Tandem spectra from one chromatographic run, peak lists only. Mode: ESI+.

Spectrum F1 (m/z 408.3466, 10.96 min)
100.0405:0.11; 128.1058:0.15; 129.1095:0.06; 140.9872:0.04; 155.0012:0.06; 156.1032:0.13; 170.1145:0.06; 179.1090:0.08; 367.2160:0.04; 369.2264:0.04;
380.3495:0.11; 385.2213:0.04; 406.2918:0.06; 408.3463:1.00

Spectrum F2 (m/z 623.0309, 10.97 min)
125.9924:0.18; 248.9747:0.15; 264.2662:0.18; 267.9337:0.18; 287.9399:0.14; 289.9398:0.21; 290.9332:0.17; 291.9373:0.15; 309.9493:0.14; 311.9538:0.14;
331.9496:0.27; 333.9482:0.16; 349.9625:0.13; 350.9502:0.22; 351.9588:0.26; 393.9691:0.22; 413.9744:0.21; 415.9674:0.28; 455.9835:0.23; 457.9792:0.26;
475.9949:0.25; 476.9953:0.16; 477.9899:0.53; 540.0005:0.69; 541.0022:0.28; 558.0117:0.19; 604.5932:0.15; 623.0311:1.00

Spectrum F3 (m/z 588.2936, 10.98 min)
105.0685:0.04; 273.1224:0.10; 273.1630:0.05; 288.1463:0.26; 289.1495:0.12; 299.1402:0.06; 301.1549:1.00; 302.1575:0.19; 303.1660:0.05; 505.3655:0.06;
586.2837:0.04; 588.2935:0.23

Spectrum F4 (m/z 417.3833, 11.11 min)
94.0653:0.08; 114.0920:0.10; 122.0958:0.05; 304.2978:0.06; 358.3424:0.14; 359.3491:0.11; 415.3370:0.07; 417.3842:1.00

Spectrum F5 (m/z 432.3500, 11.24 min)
108.0446:0.12; 110.0583:0.05; 135.0772:0.05; 150.0932:0.07; 151.0741:0.16; 164.0853:0.08; 165.0922:0.08; 177.0919:0.06; 189.0896:0.07; 191.1071:0.28;
205.1239:0.06; 210.1127:0.29; 289.2202:0.05; 332.2880:0.10; 415.3545:0.17; 416.3576:0.05; 430.3754:0.06; 432.3494:1.00

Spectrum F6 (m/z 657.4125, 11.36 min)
204.0959:0.02; 317.1664:0.04; 318.1756:0.03; 339.1573:0.03; 371.2409:0.03; 654.5402:0.04; 654.6113:0.05; 655.4406:0.03; 655.5566:0.05; 657.4117:1.00

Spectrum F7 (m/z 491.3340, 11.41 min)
242.2840:0.17; 489.3906:0.09; 491.3332:1.00

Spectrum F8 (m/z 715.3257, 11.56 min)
262.2547:0.23; 280.2628:0.09; 284.2921:0.07; 304.2686:0.07; 307.1880:0.11; 308.3006:0.12; 313.2760:0.06; 414.3047:0.05; 534.4844:0.06; 535.4968:0.06;
536.4938:0.09; 554.5168:0.07; 711.4773:0.05; 711.5397:0.07; 713.4703:0.05; 713.5363:0.06; 715.3262:1.00

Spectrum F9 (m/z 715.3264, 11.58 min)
109.0995:0.05; 200.1202:0.09; 224.1370:0.09; 262.2501:0.07; 264.2672:0.12; 282.2794:0.08; 299.2555:0.11; 305.1717:0.09; 307.1856:0.12; 308.1955:0.06;
308.2907:0.09; 313.2792:0.11; 321.2035:0.07; 376.2642:0.05; 536.5083:0.09; 554.5135:0.16; 555.5116:0.15; 652.5081:0.05; 696.5433:0.07; 713.4952:0.07;
713.5356:0.05; 713.6070:0.06; 715.3251:1.00

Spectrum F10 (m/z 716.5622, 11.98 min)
121.0987:0.07; 157.1242:0.06; 158.0811:0.05; 245.1544:0.06; 252.2664:0.05; 263.1617:0.06; 264.2720:0.08; 277.1824:0.07; 305.1731:1.00; 306.1778:0.14;
307.1882:0.56; 308.1902:0.13; 308.2911:0.07; 345.2480:0.04; 357.2809:0.05; 376.2652:0.05; 378.2714:0.04; 394.2614:0.04; 414.3027:0.23; 415.3004:0.05;
536.4948:0.05; 698.5688:0.04; 713.5334:0.05; 716.5615:0.04

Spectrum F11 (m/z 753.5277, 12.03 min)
122.0331:0.09; 140.0436:0.07; 182.0540:0.19; 195.0629:0.07; 196.0704:0.13; 203.1432:0.07; 221.0786:0.24; 243.1375:0.07; 254.2441:0.06; 264.1331:0.42;
265.1389:0.14; 266.1480:0.09; 296.1209:0.07; 321.2786:0.12; 345.1673:0.91; 346.1761:0.07; 347.1828:1.00; 348.1862:0.26; 349.1967:0.16; 357.2773:0.09;
359.1773:0.09; 360.1847:0.06; 361.1948:0.07; 416.2527:0.06; 417.2655:0.15; 418.2628:0.13; 653.5029:0.07; 753.5287:0.30

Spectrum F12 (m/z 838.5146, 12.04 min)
117.0947:0.05; 144.0758:0.25; 145.0505:0.07; 149.0950:0.13; 165.0831:0.04; 166.0900:0.15; 175.1308:0.04; 177.1120:0.07; 186.1231:0.05; 188.1024:0.15;
221.1427:0.09; 247.0986:0.07; 249.1096:0.06; 279.1194:0.09; 291.2172:0.05; 293.1387:0.22; 312.6622:0.05; 513.3898:0.09; 557.4150:0.13; 612.3229:0.05;
790.4442:0.05; 827.5283:0.04; 833.4704:0.05; 836.0393:0.22; 836.5396:0.27; 838.5125:1.00

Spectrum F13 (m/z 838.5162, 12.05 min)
99.0440:0.05; 117.0881:0.04; 133.0872:0.09; 144.0774:0.26; 149.0958:0.19; 166.0910:0.21; 175.1309:0.03; 177.1108:0.05; 188.1029:0.13; 210.1161:0.05;
221.1359:0.04; 232.1298:0.03; 249.1134:0.11; 250.1233:0.06; 254.1409:0.03; 293.1389:0.08; 357.2776:0.03; 413.3737:0.04; 513.3906:0.05; 514.4031:0.09;
557.4190:0.13; 558.4257:0.06; 679.5237:0.04; 745.4113:0.04; 834.5624:0.03; 836.0397:0.18; 836.5415:0.30; 838.5150:1.00

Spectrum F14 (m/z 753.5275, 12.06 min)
125.0207:0.05; 182.0557:0.07; 195.0618:0.08; 221.0806:0.04; 245.1510:0.07; 266.1495:0.05; 287.1596:0.05; 304.1659:0.05; 319.1865:0.05; 320.1899:0.05;
345.1672:0.25; 346.1696:0.06; 347.1830:1.00; 348.1854:0.30; 349.1922:0.16; 350.2011:0.06; 357.2806:0.10; 416.2530:0.05; 417.2607:0.09; 418.2681:0.14;
419.2712:0.05; 450.2548:0.05; 751.5279:0.06; 753.5184:0.10

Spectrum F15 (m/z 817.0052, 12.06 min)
133.0869:0.09; 144.0774:0.11; 149.0960:0.18; 150.1005:0.04; 165.0921:0.05; 166.0898:0.07; 177.1142:0.08; 188.1006:0.07; 203.1240:0.05; 247.0999:0.09;
249.1089:0.06; 250.1141:0.06; 293.1356:0.10; 320.1899:0.04; 321.1617:0.04; 513.3971:0.10; 514.3940:0.06; 557.4204:0.07; 558.4246:0.05; 565.2654:0.06;
680.5385:0.05; 698.3450:0.04; 771.4648:0.04; 812.5605:0.06; 814.0223:0.24; 814.5294:0.42; 815.0350:0.22; 817.0037:1.00

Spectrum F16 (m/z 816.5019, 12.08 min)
133.0853:0.10; 134.0924:0.05; 144.0758:0.33; 149.0948:0.10; 165.0870:0.04; 166.0920:0.11; 177.1155:0.10; 210.1144:0.04; 221.1420:0.04; 247.0940:0.06;
249.1115:0.12; 283.1741:0.04; 287.1520:0.04; 293.1395:0.10; 513.3951:0.08; 514.4000:0.04; 557.4229:0.08; 558.4251:0.06; 559.4353:0.04; 806.0152:0.04;
812.0696:0.04; 812.5648:0.06; 813.0582:0.07; 813.5671:0.06; 814.0181:0.31; 814.5289:0.43; 814.6669:0.06; 816.5003:1.00

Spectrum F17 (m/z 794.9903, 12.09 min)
99.0417:0.06; 111.1220:0.06; 133.0844:0.14; 144.0780:0.26; 149.0961:0.10; 163.1105:0.10; 165.0922:0.09; 166.0883:0.30; 177.1121:0.17; 188.1049:0.16;
189.1280:0.06; 210.1146:0.14; 232.1294:0.11; 247.1007:0.06; 249.1115:0.13; 260.1270:0.06; 283.1732:0.08; 293.1390:0.22; 309.1902:0.06; 413.3687:0.09;
513.3928:0.14; 514.3989:0.07; 655.3543:0.08; 783.4987:0.08; 792.0107:0.36; 792.5120:0.58; 793.0092:0.15; 794.9922:1.00

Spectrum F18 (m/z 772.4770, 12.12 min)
99.0435:0.06; 113.0646:0.04; 133.0882:0.11; 144.0796:0.10; 149.0946:0.13; 163.1093:0.07; 166.0922:0.06; 177.1130:0.09; 188.1035:0.13; 189.1273:0.04;
221.1374:0.05; 238.1163:0.04; 247.0950:0.06; 249.1139:0.07; 293.1364:0.06; 294.1360:0.05; 313.2754:0.03; 395.2818:0.05; 513.3867:0.05; 557.4191:0.05;
558.4147:0.05; 559.4422:0.06; 768.5216:0.03; 770.0004:0.23; 770.4985:0.37; 772.4731:1.00

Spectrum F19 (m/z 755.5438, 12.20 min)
125.0197:0.07; 165.0524:0.07; 169.0473:0.06; 182.0548:0.59; 183.0570:0.07; 195.0636:0.55; 196.0688:0.07; 209.0794:0.06; 214.0458:0.06; 224.1018:0.07;
266.1490:0.69; 267.1550:0.08; 281.1370:0.08; 298.1399:0.11; 319.1883:0.05; 322.2796:0.06; 347.1845:1.00; 348.1872:0.19; 349.1931:0.06; 361.1972:0.13;
418.2689:0.37; 419.2714:0.16; 450.2590:0.10; 451.2640:0.06; 653.5090:0.07; 654.5133:0.08; 753.5478:0.09; 755.5435:0.20

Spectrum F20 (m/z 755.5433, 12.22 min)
182.0554:0.22; 195.0635:0.10; 245.1519:0.04; 266.1495:0.11; 345.1681:0.05; 347.1842:1.00; 348.1882:0.19; 349.1978:0.05; 361.1991:0.07; 418.2689:0.11;
450.2591:0.04; 755.5444:0.11

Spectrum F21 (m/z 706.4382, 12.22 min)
99.0459:0.08; 117.0929:0.07; 133.0853:0.06; 144.0761:0.24; 147.0791:0.07; 149.0969:0.15; 150.0969:0.06; 163.1067:0.08; 165.0948:0.07; 166.0897:0.09;
175.1299:0.08; 177.1135:0.17; 178.1023:0.08; 186.1216:0.08; 188.1073:0.09; 249.1129:0.14; 293.1377:0.14; 339.2667:0.08; 414.3007:0.13; 513.3894:0.14;
558.4276:0.07; 695.4537:0.07; 695.9419:0.08; 703.4861:0.07; 703.9529:0.37; 704.4011:0.06; 704.4619:0.37; 706.4359:1.00

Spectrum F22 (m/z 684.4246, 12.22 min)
95.0510:0.05; 99.0463:0.07; 133.0854:0.08; 144.0757:0.10; 149.0963:0.18; 166.0943:0.06; 177.1154:0.15; 188.1022:0.08; 193.1223:0.06; 200.1214:0.05;
232.1312:0.07; 239.1532:0.04; 249.1115:0.10; 276.1554:0.07; 293.1394:0.11; 298.1662:0.05; 320.1861:0.04; 355.2674:0.04; 457.2383:0.04; 467.7391:0.04;
557.4210:0.04; 673.4507:0.08; 673.9296:0.07; 681.9464:0.26; 682.4470:0.16; 682.5463:0.07; 682.6121:0.04; 684.4260:1.00

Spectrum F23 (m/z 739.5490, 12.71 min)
370.3044:0.07; 429.3476:0.07; 461.2876:0.42; 462.2872:0.15; 736.5544:0.05; 737.5539:0.05; 739.5470:1.00

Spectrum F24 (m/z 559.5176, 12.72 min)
557.5280:0.04; 559.5177:1.00

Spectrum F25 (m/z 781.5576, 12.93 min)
148.0033:0.11; 226.9524:0.10; 264.2784:0.05; 419.2807:0.10; 538.5189:0.05; 661.5235:0.05; 679.5217:0.08; 681.5456:0.09; 721.5384:0.14; 722.5500:0.06;
779.4545:0.06; 779.5513:0.05; 781.5590:1.00

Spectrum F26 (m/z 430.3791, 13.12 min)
135.0820:0.05; 136.0910:0.04; 137.0970:0.09; 149.1000:0.08; 150.0958:0.06; 159.1213:0.04; 163.0751:0.04; 163.1140:0.05; 164.0836:0.23; 165.0912:1.00;
166.0953:0.14; 177.0891:0.07; 191.1075:0.07; 205.1210:0.06; 219.1425:0.05; 233.1576:0.05; 414.3021:0.06; 430.3792:0.83

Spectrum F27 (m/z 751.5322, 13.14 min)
145.0490:0.06; 183.0623:0.07; 219.2147:0.09; 239.2369:0.05; 285.2447:0.14; 323.2953:0.04; 339.2864:0.07; 340.3008:0.05; 469.2743:0.24; 470.2767:0.16;
523.3264:0.14; 748.5197:0.08; 749.5685:0.07; 751.5316:1.00

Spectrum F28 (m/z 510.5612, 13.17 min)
237.2253:0.06; 254.2827:0.10; 255.2879:0.06; 282.3152:0.10; 283.3202:0.09; 286.3082:0.05; 338.3791:0.04; 469.3709:0.08; 470.3889:0.07; 492.5517:0.09;
508.5789:0.17; 510.5638:1.00

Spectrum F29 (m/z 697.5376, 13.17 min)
203.1310:0.07; 305.1710:0.06; 387.3823:0.07; 414.2928:0.07; 694.5328:0.09; 695.5197:0.12; 697.5370:1.00

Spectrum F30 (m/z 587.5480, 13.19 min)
585.5067:0.05; 587.5475:1.00

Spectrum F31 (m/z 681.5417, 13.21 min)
264.2701:0.06; 282.2878:0.09; 300.2903:0.07; 403.2823:0.44; 404.2858:0.14; 495.2565:0.09; 678.4152:0.16; 678.5488:0.08; 679.5424:0.08; 681.5458:1.00

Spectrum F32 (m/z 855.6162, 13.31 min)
257.2469:0.03; 313.2752:0.07; 314.2735:0.06; 331.2867:0.07; 332.2857:0.04; 515.3188:0.29; 516.3163:0.07; 693.5564:0.03; 789.5782:0.03; 851.5440:0.04;
852.5359:0.07; 855.6172:1.00

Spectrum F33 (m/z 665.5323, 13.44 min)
277.2502:0.08; 325.2315:0.10; 356.3399:0.07; 662.5635:0.07; 663.5508:0.14; 665.5327:1.00

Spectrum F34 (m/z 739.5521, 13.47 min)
117.0901:0.09; 147.1156:0.05; 300.2696:0.25; 370.3119:0.09; 377.2657:0.12; 382.3076:0.07; 429.3531:0.06; 680.5458:0.06; 735.4423:0.07; 735.5673:0.05;
737.5012:0.08; 737.5629:0.08; 739.5525:1.00

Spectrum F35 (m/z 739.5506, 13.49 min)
106.0675:0.07; 148.1187:0.04; 173.1318:0.08; 300.2658:0.07; 301.2719:0.09; 318.2779:0.09; 340.2985:0.05; 347.1843:0.06; 360.2943:0.07; 370.3087:0.07;
377.2666:0.11; 378.2641:0.04; 378.2953:0.06; 387.3328:0.08; 396.3351:0.04; 679.5184:0.05; 735.4485:0.05; 735.5176:0.06; 735.5984:0.07; 736.4506:0.07;
736.5937:0.06; 737.4760:0.05; 737.5380:0.13; 739.5513:1.00

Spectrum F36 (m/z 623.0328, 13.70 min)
373.9650:0.42; 393.9686:0.34; 416.9583:0.37; 455.9876:0.31; 457.9786:0.26; 475.9936:0.60; 477.9923:0.41; 540.0042:0.75; 558.0208:0.38; 623.0239:1.00

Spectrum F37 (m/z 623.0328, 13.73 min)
247.9357:0.35; 393.9771:0.51; 413.9753:0.41; 455.9921:0.26; 456.9931:0.24; 477.9904:0.73; 540.0104:0.70; 541.0107:0.25; 558.0161:0.45; 623.0300:1.00

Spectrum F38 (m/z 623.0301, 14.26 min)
208.9659:0.17; 243.9322:0.16; 267.9405:0.16; 269.9384:0.13; 289.9401:0.21; 309.9526:0.23; 311.9493:0.17; 329.9605:0.14; 331.9521:0.21; 332.9518:0.24;
347.9615:0.16; 351.9609:0.21; 352.9402:0.21; 353.9515:0.13; 371.9792:0.17; 393.9735:0.60; 413.9764:0.27; 415.9745:0.32; 416.9549:0.13; 433.9862:0.13;
455.9859:0.57; 457.9782:0.14; 475.9888:0.17; 477.9897:0.48; 540.0063:1.00; 541.0112:0.14; 558.0167:0.47; 623.0332:0.84

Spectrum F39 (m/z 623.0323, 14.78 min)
125.9896:0.16; 245.9362:0.28; 247.9317:0.14; 267.9401:0.25; 285.9561:0.14; 286.9428:0.16; 289.9406:0.14; 290.0045:0.14; 311.9455:0.29; 331.9537:0.47;
333.9520:0.25; 349.9659:0.23; 351.9586:0.17; 371.9675:0.14; 391.9748:0.23; 393.9704:0.77; 411.9839:0.15; 413.9738:0.52; 414.9573:0.17; 415.9748:0.14;
455.9877:0.34; 475.9909:0.17; 477.9848:0.62; 494.0125:0.13; 540.0071:1.00; 541.0079:0.37; 558.0168:0.36; 623.0316:0.96

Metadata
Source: Homo sapiens
Mass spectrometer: maXis
Study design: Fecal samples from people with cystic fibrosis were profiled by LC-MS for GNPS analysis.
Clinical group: cystic fibrosis
Material: feces
Dataset: CF Fecal study
Accession: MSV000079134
